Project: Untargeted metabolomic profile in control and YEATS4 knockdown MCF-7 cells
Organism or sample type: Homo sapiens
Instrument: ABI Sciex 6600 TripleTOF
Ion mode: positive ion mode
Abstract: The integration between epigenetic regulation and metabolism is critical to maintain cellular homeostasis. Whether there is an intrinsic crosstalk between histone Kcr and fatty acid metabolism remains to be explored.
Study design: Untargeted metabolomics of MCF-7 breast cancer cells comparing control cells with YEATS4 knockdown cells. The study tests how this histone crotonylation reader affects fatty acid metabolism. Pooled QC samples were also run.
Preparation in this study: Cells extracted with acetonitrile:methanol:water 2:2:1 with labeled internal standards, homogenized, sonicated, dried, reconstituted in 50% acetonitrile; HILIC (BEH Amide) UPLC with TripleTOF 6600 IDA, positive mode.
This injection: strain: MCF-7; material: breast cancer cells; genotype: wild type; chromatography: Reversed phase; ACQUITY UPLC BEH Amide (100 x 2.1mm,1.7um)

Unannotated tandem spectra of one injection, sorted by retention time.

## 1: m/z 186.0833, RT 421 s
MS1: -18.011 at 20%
186.0835:20% | 168.0487:20% | 150.0399:20% | 145.0079:40% | 144.0854:20% | 138.0582:40% | 127.0118:40% | 126.0570:40% | 109.0392:20% | 108.0524:20% | 100.9915:40% | 99.0421:20% | 98.0627:60% | 97.0314:40% | 96.0455:100% | 93.0597:60% | 88.0346:20% | 86.0977:40% | 84.9968:20% | 84.0484:60% | 83.0426:20% | 82.0658:20% | 81.0340:80% | 80.0502:60% | 72.0475:60% | 70.0668:60% | 69.0378:40% | 67.9804:20% | 60.0448:20% | 57.0321:20% | 56.0578:20% | 55.0209:40% | 53.0407:40% | 52.9077:20% | 43.0195:20% | 41.0434:20%

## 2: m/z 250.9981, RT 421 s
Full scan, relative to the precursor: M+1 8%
223.9817:100% | 216.1183:8% | 196.9721:25% | 175.1155:4% | 170.0880:8% | 164.1113:4% | 163.0831:4% | 162.1100:4% | 158.9548:20% | 155.0946:4% | 152.0850:8% | 151.1246:8% | 142.0531:4% | 135.1264:4% | 130.0566:16% | 128.0657:4% | 127.0007:4% | 124.0673:4% | 123.0612:8% | 119.0626:4% | 116.0699:4% | 114.0559:4% | 102.0365:4% | 98.9904:4% | 98.0613:4% | 97.0259:8% | 96.0441:4% | 89.0595:4% | 86.0625:4% | 85.0331:4% | 84.0497:16% | 70.0680:4% | 69.0378:4% | 68.0546:4% | 59.0524:8% | 40.0038:4%

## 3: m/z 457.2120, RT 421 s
342.1424:100% | 319.7771:20% | 314.1575:20% | 313.1420:20% | 307.0984:20% | 279.0533:20% | 254.2117:20% | 253.9743:20% | 231.8058:20% | 231.1109:20% | 227.1096:80% | 223.9817:20% | 223.0803:20% | 213.0981:80% | 209.0940:20% | 196.0698:20% | 185.0956:60% | 167.0863:20% | 157.0681:20% | 156.0886:20% | 152.9024:20% | 136.0657:20% | 133.0726:20% | 130.0518:20% | 123.0659:60% | 116.0759:40% | 114.0559:20% | 110.0778:20% | 102.0606:40% | 97.0300:20% | 77.0091:20% | 71.9068:20% | 71.0312:40% | 70.0692:40% | 69.0097:20% | 63.9999:20%

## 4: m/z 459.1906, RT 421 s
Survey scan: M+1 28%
336.1304:20% | 324.1092:20% | 312.1207:60% | 296.9724:20% | 284.9272:20% | 284.1260:20% | 259.1064:60% | 255.1515:20% | 248.1003:20% | 241.0956:100% | 223.0803:20% | 216.1204:20% | 213.1063:20% | 212.0388:20% | 209.0838:20% | 203.1981:20% | 199.1200:20% | 195.0891:20% | 188.1019:20% | 184.0759:20% | 183.0801:60% | 181.1059:20% | 173.1016:40% | 172.1101:20% | 165.0218:20% | 155.0859:20% | 148.0616:60% | 136.0657:40% | 130.0534:40% | 125.0711:20% | 123.0581:20% | 110.9198:20% | 102.0592:60% | 98.0391:20% | 88.0464:20% | 84.0458:60%

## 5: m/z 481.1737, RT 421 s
474.2695:15% | 457.2490:10% | 456.3359:10% | 439.4341:10% | 408.1956:10% | 401.1420:10% | 389.1797:20% | 362.1814:10% | 361.1925:15% | 357.2583:20% | 352.1131:15% | 334.1211:10% | 316.1859:10% | 302.1436:10% | 290.1006:10% | 278.1760:10% | 277.1830:15% | 276.1755:10% | 272.0918:10% | 244.1735:100% | 226.1618:10% | 217.0905:25% | 199.0763:10% | 189.0958:86% | 171.0828:20% | 155.0876:5% | 154.0533:48% | 144.0702:10% | 130.0918:10% | 129.1079:10% | 126.0585:15% | 102.0606:10% | 86.0964:10% | 84.0458:10% | 70.0668:10% | 60.0458:47%

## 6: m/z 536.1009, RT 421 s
503.1285:20% | 481.1593:10% | 461.1067:10% | 415.0529:27% | 341.0385:15% | 332.1459:5% | 326.9720:10% | 314.0977:5% | 302.8794:5% | 299.0662:10% | 290.0264:5% | 283.1059:5% | 281.0594:45% | 272.1938:5% | 261.0101:5% | 260.0506:5% | 258.0578:10% | 247.2599:5% | 244.1801:10% | 223.0740:10% | 221.0927:10% | 218.0876:5% | 217.0780:5% | 212.0510:100% | 211.1189:5% | 200.9267:5% | 195.0125:5% | 194.0403:5% | 189.0958:5% | 186.0873:5% | 181.0359:5% | 171.0755:5% | 147.0697:25% | 129.1079:5% | 126.9421:5% | 97.0273:5%

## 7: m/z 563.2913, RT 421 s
563.2866:100% | 545.2944:14% | 434.2497:9% | 381.1509:5% | 366.1560:5% | 352.0946:5% | 342.1242:5% | 333.1635:5% | 316.1209:9% | 305.2049:14% | 281.0594:9% | 277.2743:5% | 277.0520:5% | 276.6989:5% | 260.0891:5% | 256.0659:5% | 248.1623:5% | 231.0468:5% | 223.0761:5% | 222.1032:23% | 212.0470:9% | 209.0229:5% | 204.0966:23% | 201.1319:5% | 190.1098:5% | 186.0796:9% | 168.0705:14% | 163.0670:9% | 156.0816:5% | 147.1192:9% | 138.0615:5% | 136.0821:5% | 130.0534:5% | 97.0342:9% | 69.0214:5% | 45.9997:5%

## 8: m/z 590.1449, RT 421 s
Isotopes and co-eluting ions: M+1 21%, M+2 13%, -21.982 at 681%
590.1430:100% | 588.3043:2% | 573.1154:2% | 572.1334:31% | 563.2966:2% | 554.1316:2% | 538.0984:2% | 528.1592:2% | 515.1245:2% | 497.1193:2% | 461.0886:19% | 443.0800:11% | 428.0167:7% | 427.0171:4% | 386.0697:2% | 362.0664:2% | 330.0312:2% | 317.0436:2% | 299.0151:2% | 296.1012:2% | 278.0916:2% | 267.9581:2% | 267.0525:2%

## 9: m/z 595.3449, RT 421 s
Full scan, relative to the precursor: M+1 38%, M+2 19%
595.3438:75% | 590.1567:100% | 577.1632:14% | 572.1469:28% | 568.6997:14% | 466.7127:7% | 461.0947:28% | 457.2370:14% | 443.0859:21% | 440.6752:7% | 435.7827:7% | 435.1932:7% | 432.9503:7% | 428.0138:7% | 426.9851:7% | 421.0988:7% | 420.2053:7% | 406.1821:7% | 347.9875:7% | 336.0041:7% | 317.0286:7% | 296.3237:7% | 286.1573:14% | 278.0681:7% | 268.1514:7% | 265.9581:7% | 261.1805:7% | 243.0526:7% | 211.0719:7% | 200.9028:7% | 180.0973:21% | 137.9872:7% | 136.0625:7% | 110.0778:7% | 97.0300:7% | 70.0645:7%

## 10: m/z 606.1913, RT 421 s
595.3335:10% | 588.0998:56% | 531.1575:10% | 477.1478:54% | 459.0599:10% | 443.9738:10% | 442.9705:10% | 403.1938:100% | 378.0322:10% | 355.0835:10% | 344.0375:10% | 333.0789:14% | 332.1434:10% | 325.0055:5% | 316.7634:5% | 312.0685:5% | 299.0905:5% | 298.1700:5% | 283.1745:5% | 272.1637:5% | 270.2451:5% | 238.0438:5% | 235.1019:14% | 226.0941:10% | 218.0316:5% | 217.0946:10% | 213.1350:5% | 204.0986:14% | 202.0798:19% | 193.9268:5% | 192.0739:5% | 186.0854:10% | 181.1021:5% | 180.0936:10% | 169.1052:14% | 138.0565:10%

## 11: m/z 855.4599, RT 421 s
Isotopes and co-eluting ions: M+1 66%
855.4620:100% | 736.3856:6% | 714.0079:3% | 709.2391:3% | 687.3621:6% | 681.9821:3% | 658.9193:3% | 650.6339:3% | 616.3332:3% | 606.2913:6% | 606.1251:9% | 588.1202:6% | 546.3582:3% | 530.1959:3% | 506.6970:3% | 506.2858:3% | 486.8265:3% | 479.1852:3% | 477.1508:6% | 427.0084:3% | 408.2523:3% | 403.1966:9% | 371.3700:3% | 332.1690:3% | 326.0349:3% | 322.0126:3% | 306.3600:3% | 204.0966:3% | 202.0718:3% | 180.0653:3% | 160.9651:3% | 148.1163:3% | 118.0771:3% | 66.9634:3% | 57.9196:3% | 57.0640:3%

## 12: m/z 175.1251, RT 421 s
130.1015:5% | 116.0744:3% | 88.0214:3% | 84.0845:3% | 72.0821:3% | 71.0537:5% | 70.0680:100% | 60.0578:11%

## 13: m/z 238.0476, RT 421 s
184.0073:52% | 175.0095:19% | 174.0311:28% | 156.0131:19% | 148.9916:28% | 140.0202:9% | 138.0186:9% | 136.0657:9% | 133.0029:19% | 132.0193:9% | 130.9798:9% | 128.0148:9% | 126.0585:53% | 125.0727:19% | 120.9980:58% | 114.9883:9% | 114.0063:28% | 112.0773:9% | 111.0872:9% | 108.0495:9% | 107.0715:9% | 105.0020:19% | 102.9856:100% | 99.0086:19% | 88.0412:19% | 87.0444:28% | 86.0065:19% | 85.0136:19% | 82.0148:9% | 79.0562:9% | 74.9900:28% | 73.0338:28% | 70.0668:38% | 60.0437:19% | 59.0524:19% | 40.9534:9%

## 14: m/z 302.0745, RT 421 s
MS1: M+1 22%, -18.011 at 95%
233.9397:21% | 216.1865:10% | 211.0229:10% | 206.0286:21% | 199.0248:21% | 190.0730:10% | 186.0739:21% | 179.0408:10% | 178.0268:10% | 174.0311:21% | 172.0161:10% | 168.0687:21% | 159.0665:10% | 150.0623:10% | 146.0319:21% | 144.0668:41% | 138.0598:52% | 136.0575:10% | 133.0369:10% | 130.0614:10% | 126.0585:100% | 125.0696:10% | 124.0422:10% | 123.0534:10% | 122.0655:10% | 114.0424:10% | 109.0348:10% | 108.0480:21% | 102.0933:10% | 98.0599:41% | 96.0483:31% | 85.0680:10% | 84.0433:21% | 74.0099:10% | 70.0751:10% | 60.0513:10%

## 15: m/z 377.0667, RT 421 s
360.1436:33% | 359.8396:33% | 319.9756:33% | 312.0661:67% | 310.1153:33% | 308.7037:33% | 280.0990:29% | 279.8145:29% | 279.1730:29% | 278.0564:29% | 277.8221:29% | 268.0616:33% | 266.1071:33% | 262.1580:33% | 257.0834:100% | 255.0347:33% | 240.1168:33% | 228.7370:33% | 207.1274:33% | 206.0246:33% | 197.0688:33% | 181.0851:33% | 174.8812:33% | 170.0733:33% | 165.1066:33% | 157.0963:33% | 152.0781:33% | 144.0635:33% | 138.0598:33% | 137.0445:33% | 126.0617:33% | 122.0763:33% | 110.0675:33% | 102.0393:33% | 84.0819:67% | 70.0645:33%

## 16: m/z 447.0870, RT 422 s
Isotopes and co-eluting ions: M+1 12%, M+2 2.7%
324.0687:5% | 112.0535:100% | 97.0314:3%

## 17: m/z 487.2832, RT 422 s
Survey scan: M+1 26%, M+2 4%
487.2793:100% | 470.2473:7% | 469.2695:1% | 457.2580:1% | 453.2190:2% | 452.2322:1% | 447.1539:1% | 416.2391:8% | 399.2050:1% | 398.2312:2% | 386.0366:1% | 383.2170:2% | 381.2085:2% | 370.2334:1% | 330.1844:1% | 326.1999:5% | 324.0763:2% | 294.1673:2% | 243.0482:2% | 237.1426:2% | 226.1322:2% | 212.1493:2% | 184.0759:1% | 168.0177:1% | 140.0236:1% | 129.1063:2% | 113.0749:2% | 112.0550:22% | 97.0356:1% | 70.0680:2%

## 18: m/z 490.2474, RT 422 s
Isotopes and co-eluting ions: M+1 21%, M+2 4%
490.2465:100% | 487.2979:6% | 472.2334:2% | 455.2108:3% | 446.2123:2% | 437.1950:1% | 430.2118:1% | 428.2202:3% | 416.2448:1% | 391.2146:1% | 379.0795:1% | 375.2148:13% | 374.1784:2% | 361.0804:2% | 360.0689:1% | 357.1999:6% | 356.1701:1% | 329.2147:1% | 326.1948:1% | 322.1665:4% | 313.1718:1% | 273.1267:6% | 265.0444:2% | 264.0455:4% | 241.1371:6% | 231.1109:1% | 223.1265:1% | 201.0961:1% | 197.1102:1% | 185.0841:1% | 184.0798:1% | 115.0923:2% | 113.0794:1% | 112.0907:1% | 74.0643:2% | 70.0668:1%

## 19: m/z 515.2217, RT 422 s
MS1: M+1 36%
490.2496:68% | 387.2083:5% | 375.2094:14% | 357.2052:8% | 294.1818:5% | 273.1314:8% | 241.1393:5% | 184.0798:5% | 180.0955:100% | 155.0894:5%

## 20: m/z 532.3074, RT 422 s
532.3144:100% | 529.2805:13% | 367.0386:7% | 360.0503:7% | 354.9616:7% | 354.8240:7% | 348.0924:7% | 345.3865:7% | 335.7054:7% | 329.2147:7% | 324.8864:7% | 288.0743:7% | 275.1511:7% | 272.1313:7% | 257.1871:7% | 254.1400:7% | 250.0944:7% | 247.1472:7% | 243.1687:7% | 209.2261:7% | 204.0946:13% | 189.1519:7% | 185.0860:13% | 184.0779:13% | 180.0955:26% | 175.1285:13% | 174.9054:7% | 172.0161:7% | 165.0543:7% | 147.1601:7% | 143.0229:33% | 136.0592:13% | 123.0550:7% | 84.0690:7% | 78.0696:7% | 72.0821:7%

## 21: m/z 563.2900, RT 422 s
563.2866:100% | 545.2648:12% | 532.3176:12% | 417.1829:8% | 411.2337:4% | 409.2468:4% | 405.8083:4% | 386.3901:4% | 384.1447:4% | 366.1506:4% | 341.1294:4% | 330.0720:4% | 324.0864:4% | 318.9508:4% | 316.1209:4% | 305.2025:4% | 282.3095:4% | 282.0546:4% | 267.1581:4% | 266.8343:4% | 248.1867:4% | 239.0379:4% | 238.0394:4% | 231.1857:8% | 230.1163:4% | 222.1116:12% | 219.2223:4% | 204.1006:39% | 168.0705:12% | 163.0652:4% | 156.0763:4% | 138.0681:4% | 135.1215:4% | 132.9834:4% | 87.9317:4% | 84.0845:4%

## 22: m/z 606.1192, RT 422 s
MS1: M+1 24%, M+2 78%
606.1113:100% | 588.1100:52% | 563.2933:5% | 477.0710:19% | 459.0659:10% | 443.9827:8% | 442.9912:8% | 403.1938:74% | 346.0502:2% | 344.0323:5% | 341.8929:5% | 341.7396:2% | 341.1917:2% | 333.0071:8% | 332.1639:5% | 315.1497:5% | 306.1189:2% | 299.0419:2% | 298.1530:10% | 273.0338:2% | 262.0875:2% | 261.1373:2% | 235.1148:2% | 204.1006:10% | 202.0858:8% | 186.0835:5% | 184.0683:5% | 171.0810:2% | 169.1015:2% | 168.9608:2% | 156.9079:2% | 144.0702:2% | 140.0868:2% | 138.0648:5% | 70.0680:5% | 69.9034:2%

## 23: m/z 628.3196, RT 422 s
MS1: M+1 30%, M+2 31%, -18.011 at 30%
610.1974:33% | 610.0967:33% | 606.3224:33% | 606.1286:67% | 588.0861:50% | 477.1355:33% | 442.2166:17% | 413.7169:17% | 405.3413:17% | 403.1966:50% | 402.1700:17% | 388.0079:17% | 369.2119:17% | 364.9844:17% | 355.0861:17% | 341.8748:17% | 332.1536:33% | 325.3704:17% | 320.9039:17% | 303.0457:17% | 298.1458:17% | 297.1711:100% | 289.0054:17% | 285.0292:17% | 265.7404:17% | 204.0906:33% | 192.0895:17% | 186.0739:17% | 185.0573:17% | 147.0868:17% | 126.0570:17% | 119.1117:17% | 106.8723:17% | 97.0314:17% | 93.1166:17% | 86.1003:17%

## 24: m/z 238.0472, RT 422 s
184.0130:33% | 174.0366:33% | 156.0201:11% | 155.8604:11% | 150.0571:11% | 148.9950:22% | 148.0804:11% | 146.1066:22% | 139.0043:11% | 138.0037:22% | 137.0906:11% | 132.9672:11% | 132.0176:22% | 128.0227:11% | 126.0585:33% | 125.0837:11% | 121.0026:73% | 114.0048:22% | 109.0348:11% | 105.0049:11% | 102.9870:100% | 101.0113:11% | 100.0250:11% | 97.0300:11% | 95.0577:11% | 92.9892:11% | 88.0411:11% | 87.0497:11% | 86.0091:22% | 85.0136:33% | 79.0187:11% | 74.9937:22% | 74.0123:22% | 73.0314:33% | 70.0292:11% | 58.9963:11%

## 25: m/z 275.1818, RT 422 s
258.1706:17% | 257.1713:35% | 239.1573:35% | 222.1283:17% | 147.1191:17% | 142.9674:9% | 142.0279:9% | 140.0202:17% | 139.0905:17% | 135.0120:9% | 131.9692:9% | 131.0489:9% | 130.0886:26% | 129.1031:44% | 128.0847:17% | 123.0456:9% | 122.0623:9% | 116.0169:9% | 114.0618:17% | 112.0208:9% | 111.0619:9% | 109.0524:9% | 106.9871:9% | 102.0649:9% | 101.0762:17% | 99.0589:17% | 85.9869:9% | 84.0806:100% | 83.0682:35% | 80.0514:17% | 76.0280:17% | 70.0645:17% | 68.0488:9% | 67.0531:9% | 58.9974:17% | 56.0525:9%

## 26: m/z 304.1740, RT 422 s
227.1074:36% | 189.1615:24% | 185.0401:24% | 184.0759:36% | 175.1284:59% | 173.0923:12% | 172.8335:12% | 172.0732:24% | 169.0704:24% | 167.0372:12% | 158.0966:48% | 157.1086:12% | 154.0619:36% | 150.8725:12% | 144.0482:12% | 142.0530:24% | 140.0851:24% | 131.9950:12% | 130.0918:24% | 129.0664:36% | 128.0656:12% | 127.1116:12% | 125.9733:12% | 125.0020:12% | 124.0625:24% | 123.0565:48% | 116.0759:48% | 115.0863:36% | 112.0892:36% | 102.0578:24% | 91.0559:24% | 88.0398:24% | 84.0445:100% | 70.0668:65% | 60.0567:48% | 52.0606:12%

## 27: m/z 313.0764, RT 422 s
313.0723:100% | 304.1843:50% | 295.0573:50% | 249.0952:50% | 245.1187:50% | 225.8617:43% | 225.2306:43% | 224.8006:43% | 224.2509:43% | 223.9732:43% | 223.7566:43% | 223.2482:43% | 223.0739:43% | 198.0426:100% | 197.1733:43% | 196.9583:43% | 196.7749:43% | 195.9674:43% | 194.1244:43% | 183.9615:50% | 156.0341:100% | 149.0328:100% | 143.9943:50% | 137.0724:50% | 131.0634:50% | 130.0902:50% | 127.8637:50% | 124.0892:100% | 120.0722:50% | 112.0892:50% | 111.1242:50% | 98.0237:50% | 91.0546:100% | 84.0432:50% | 71.0715:50% | 70.0656:50%

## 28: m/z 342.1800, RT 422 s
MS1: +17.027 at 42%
245.1208:4% | 113.0390:4% | 97.0314:100% | 70.0668:6%

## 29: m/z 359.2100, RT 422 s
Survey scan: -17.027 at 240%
261.0509:8% | 251.0487:8% | 248.9843:8% | 245.1297:8% | 244.1712:42% | 236.0789:8% | 227.1540:8% | 226.1702:23% | 222.0843:8% | 221.0885:8% | 209.1366:8% | 208.0750:8% | 203.1099:8% | 201.0402:8% | 196.0619:8% | 192.0836:8% | 185.1012:15% | 175.1210:15% | 164.0231:8% | 159.1160:8% | 156.0850:8% | 147.1174:23% | 136.0657:8% | 130.0934:8% | 129.1079:23% | 125.0680:8% | 123.0534:8% | 113.0375:15% | 110.0630:8% | 105.9720:8% | 97.0342:100% | 88.0728:8% | 84.0832:30% | 70.0668:57% | 69.0307:8% | 45.0354:15%

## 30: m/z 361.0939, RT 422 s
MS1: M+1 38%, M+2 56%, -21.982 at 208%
315.1421:8% | 296.0963:100% | 283.0987:8% | 279.0720:8% | 278.0845:27% | 269.1372:8% | 254.1287:8% | 251.0754:12% | 246.1274:8% | 237.0971:12% | 210.0746:8% | 205.0735:4% | 203.0478:4% | 196.0894:4% | 195.0792:16% | 193.0236:4% | 191.0508:8% | 185.0955:8% | 177.0755:4% | 175.1247:4% | 173.0942:4% | 169.0649:4% | 167.0481:21% | 166.0669:4% | 152.8867:4% | 152.0434:8% | 151.0486:12% | 148.0581:4% | 147.8376:4% | 147.1089:4% | 136.0673:21% | 130.0902:8% | 123.0565:12% | 84.0845:4% | 70.0668:16% | 60.0426:4%

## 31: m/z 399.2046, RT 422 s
399.2105:21% | 340.9243:10% | 302.1558:21% | 278.0751:5% | 269.1049:5% | 264.0979:5% | 250.0988:100% | 227.1074:10% | 205.0936:5% | 195.1165:5% | 194.9457:5% | 187.0682:5% | 167.1244:5% | 163.0490:5% | 162.0420:5% | 154.9756:5% | 152.0347:5% | 145.0367:5% | 144.0668:5% | 136.0690:26% | 134.1105:5% | 129.0552:5% | 126.0538:10% | 123.0581:5% | 122.0716:10% | 115.9336:5% | 111.0471:5% | 102.9057:5% | 102.0578:21% | 100.0812:10% | 97.0300:21% | 89.1085:5% | 71.0881:16% | 70.0656:21% | 69.0109:5% | 56.0483:5%

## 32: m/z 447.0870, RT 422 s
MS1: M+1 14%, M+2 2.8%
324.0762:4% | 112.0535:100% | 97.0314:4%

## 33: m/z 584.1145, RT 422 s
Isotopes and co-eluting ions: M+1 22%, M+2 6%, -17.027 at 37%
405.0244:56% | 307.0392:10% | 292.9873:8% | 274.9809:11% | 227.0778:3% | 112.0520:8% | 97.0314:100%

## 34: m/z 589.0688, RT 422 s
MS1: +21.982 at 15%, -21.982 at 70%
427.0112:100% | 405.0215:8% | 329.0233:5% | 314.1499:4% | 296.9651:4% | 276.1637:8% | 249.0597:5% | 97.0328:11%

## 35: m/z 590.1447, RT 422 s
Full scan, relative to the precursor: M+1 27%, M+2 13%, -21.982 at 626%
590.1394:100% | 572.1299:35% | 555.1045:2% | 528.1397:2% | 515.0924:2% | 461.0885:22% | 443.0798:18% | 441.1856:2% | 428.0137:14% | 427.0083:10% | 404.0859:2% | 394.1107:2% | 362.0583:2% | 317.0410:2% | 315.9709:2% | 315.1496:2% | 299.0223:4% | 296.0987:2% | 286.1525:2% | 278.0821:2% | 276.1707:2% | 267.0547:2% | 147.1157:2%

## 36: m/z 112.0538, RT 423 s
112.0535:67% | 109.8523:29% | 108.9629:29% | 102.9699:29% | 101.0621:29% | 99.1358:29% | 97.9639:29% | 95.9560:29% | 95.0290:100% | 94.0519:33% | 89.0117:29% | 88.8606:29% | 86.0104:33% | 85.9087:29% | 83.9750:29% | 81.9817:29% | 81.0795:29% | 70.0703:33% | 69.0471:33% | 68.0175:67% | 67.0278:67% | 66.0968:29% | 62.0331:29% | 58.9995:29% | 57.9004:29% | 57.0470:29% | 53.9565:29% | 51.9157:29% | 48.0368:29% | 47.0474:29% | 44.0338:29% | 43.0305:33% | 42.0370:67%

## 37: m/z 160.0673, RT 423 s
160.0659:15% | 124.0453:15% | 121.1155:15% | 120.0768:13% | 119.0779:13% | 114.0363:97% | 113.8773:15% | 113.0794:13% | 109.8965:13% | 100.0770:100% | 97.0148:31% | 86.0091:46% | 85.0123:15% | 84.0845:13% | 83.9363:13% | 82.0696:15% | 81.0605:31% | 80.0514:31% | 77.0806:13% | 76.9474:13% | 73.8963:13% | 72.0845:31% | 70.0668:15% | 68.0534:31% | 61.0805:13% | 60.0839:31% | 59.8924:13% | 58.9974:15% | 56.9801:13% | 56.0504:15% | 55.0563:31% | 49.0138:13% | 44.0152:13% | 43.0204:13% | 41.9951:13% | 41.0407:31%

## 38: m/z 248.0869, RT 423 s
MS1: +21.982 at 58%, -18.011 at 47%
231.0681:15% | 230.1269:8% | 192.8459:8% | 187.1335:8% | 184.0645:8% | 182.1608:8% | 163.0723:8% | 150.0622:15% | 148.0701:23% | 140.0734:8% | 138.0615:79% | 137.0692:91% | 136.0657:77% | 130.0501:38% | 122.0685:8% | 119.0411:8% | 115.0410:15% | 102.0620:15% | 101.0268:38% | 100.0854:8% | 98.9918:15% | 97.0328:31% | 95.0714:8% | 85.0278:23% | 84.0445:100% | 73.0290:38% | 72.0785:23% | 70.0633:8% | 69.0354:15% | 67.0565:8% | 57.0332:15% | 56.0504:15% | 55.0188:23% | 50.0593:7% | 47.9053:7% | 47.0272:7%

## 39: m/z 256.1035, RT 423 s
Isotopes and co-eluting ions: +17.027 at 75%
210.0827:50% | 196.0816:50% | 181.7911:43% | 181.0737:50% | 180.2331:43% | 180.0803:43% | 177.0699:43% | 175.1526:43% | 171.9018:43% | 153.0692:50% | 148.0496:50% | 141.0014:50% | 138.0664:100% | 135.0643:50% | 125.0805:50% | 124.0610:100% | 123.0440:50% | 110.0718:100% | 109.0598:50% | 107.0642:100% | 106.0545:50% | 104.1125:50% | 98.9792:50% | 97.9430:50% | 96.0510:50% | 89.0647:50% | 86.0951:50% | 84.0471:100% | 73.0278:50% | 70.0680:50% | 67.0542:50% | 66.0339:50% | 60.0850:50% | 45.0317:43% | 44.0441:43% | 43.0195:50%

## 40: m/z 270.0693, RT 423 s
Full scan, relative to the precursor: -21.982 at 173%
252.1365:100% | 208.0973:100% | 207.1071:100% | 206.1314:100% | 201.0322:100% | 195.0262:100% | 187.7878:86% | 181.0661:100% | 180.2237:86% | 179.0803:100% | 178.0568:100% | 177.8374:86% | 177.0250:86% | 175.0726:86% | 172.8225:86% | 171.0791:86% | 170.1521:86% | 152.0763:100% | 150.0743:100% | 138.0532:100% | 137.0527:100% | 136.0723:100% | 135.0626:100% | 124.0594:100% | 121.8342:100% | 112.0386:100% | 110.0733:100% | 93.0488:100% | 87.0444:100% | 84.0858:100% | 83.0695:100% | 80.9834:100% | 72.0821:100% | 71.0537:100% | 70.0703:100% | 57.0671:100%
